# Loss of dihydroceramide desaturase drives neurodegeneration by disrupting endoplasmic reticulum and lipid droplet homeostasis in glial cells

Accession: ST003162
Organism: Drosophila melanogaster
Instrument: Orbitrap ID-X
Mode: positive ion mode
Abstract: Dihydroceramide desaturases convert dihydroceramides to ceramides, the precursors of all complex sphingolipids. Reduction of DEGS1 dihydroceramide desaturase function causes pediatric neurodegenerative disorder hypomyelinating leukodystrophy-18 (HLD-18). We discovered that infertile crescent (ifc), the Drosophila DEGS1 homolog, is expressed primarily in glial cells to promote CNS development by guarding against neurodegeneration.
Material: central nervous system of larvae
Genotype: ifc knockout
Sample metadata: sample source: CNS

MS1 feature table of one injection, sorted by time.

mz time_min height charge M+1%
476.395 7.19 5.0e4 - -
462.967 7.23 1.8e5 - -
420.920 7.23 1.2e5 - -
448.915 7.23 1.2e5 - -
379.014 7.23 8.7e4 - -
546.880 7.23 8.3e4 - -
271.917 7.23 7.7e4 - -
504.834 7.23 7.2e4 - -
527.849 7.23 6.6e4 - -
503.850 7.23 5.9e4 - -
479.849 7.23 5.9e4 - -
513.843 7.23 4.0e4 - -
462.967 7.29 1.5e5 - -
448.915 7.29 8.2e4 - -
420.920 7.29 7.4e4 - -
628.500 7.29 4.7e4 - -
379.014 7.34 5.3e4 - -
462.967 7.35 1.8e5 1 13
448.915 7.35 1.1e5 - -
420.920 7.35 1.1e5 - -
531.408 7.35 4.3e4 1 37
513.843 7.37 1.0e5 - -
479.849 7.37 4.7e4 - -
503.850 7.37 4.4e4 - -
584.473 7.42 5.2e4 1 32
462.967 7.46 1.9e5 - -
448.915 7.46 1.2e5 - -
420.920 7.46 1.0e5 - -
513.843 7.49 4.1e4 - -
354.337 7.52 2.0e5 1 23
399.395 7.52 1.8e5 1 25
336.326 7.52 1.7e5 1 22
448.291 7.52 9.3e4 - -
540.447 7.52 5.6e4 1 25
208.181 7.53 4.2e4 - -
462.967 7.54 8.3e4 - -
420.920 7.54 5.5e4 - -
448.915 7.54 4.8e4 - -
531.408 7.56 9.1e4 1 32
576.466 7.56 4.4e4 1 35
425.222 7.56 4.3e4 - -
682.363 7.56 4.0e4 1 43
331.284 7.57 6.5e4 1 19
709.540 7.57 4.3e4 1 37
573.194 7.57 4.2e4 - -
545.195 7.58 1.6e5 1 22
415.237 7.58 1.5e5 1 19
567.177 7.58 1.4e5 1 20
691.529 7.58 7.7e4 1 54
686.574 7.58 7.0e4 1 41
704.584 7.58 6.2e4 1 37
313.274 7.59 1.1e5 1 22
713.609 7.59 1.0e5 - -
731.619 7.59 9.3e4 - -
353.266 7.59 8.7e4 1 23
683.543 7.59 5.4e4 1 39
376.342 7.59 5.0e4 1 26
765.123 7.59 4.8e4 - -
530.348 7.61 1.0e5 1 36
225.207 7.64 2.2e5 1 15
462.967 7.64 1.1e5 1 14
253.239 7.64 9.4e4 - -
448.915 7.64 8.0e4 - -
496.421 7.64 5.4e4 1 30
462.967 7.70 1.5e5 - -
448.915 7.70 9.9e4 - -
420.920 7.70 9.5e4 - -
462.967 7.79 9.6e4 - -
271.917 7.79 5.8e4 - -
448.915 7.79 5.6e4 - -
420.920 7.79 4.8e4 - -
452.395 7.79 4.0e4 1 30
468.345 7.80 1.6e5 1 24
462.967 7.88 8.5e4 - -
448.915 7.88 5.7e4 - -
420.920 7.88 4.2e4 - -
462.967 7.92 6.7e4 - -
420.920 7.92 4.2e4 - -
448.915 7.92 3.9e4 - -
462.967 8.03 5.0e4 - -
667.479 8.04 4.8e4 2 81
531.408 8.06 4.5e4 - -
645.968 8.10 4.5e4 1 16
645.466 8.14 6.1e4 1 26
473.431 8.15 8.8e4 1 30
487.447 8.15 4.0e4 1 40
228.196 8.16 9.5e4 1 15
430.364 8.16 7.1e4 1 27
226.180 8.16 4.2e4 - -
623.453 8.21 6.8e4 2 68
518.369 8.22 2.3e5 1 28
588.447 8.22 2.0e5 1 38
602.463 8.22 9.8e4 1 38
574.432 8.22 4.5e4 1 39
466.426 8.25 9.9e4 - -
410.399 8.26 3.9e4 1 29
601.440 8.28 7.0e4 2 67
219.019 8.34 4.0e4 - -
355.070 8.36 1.4e5 1 24
579.928 8.36 4.9e4 - -
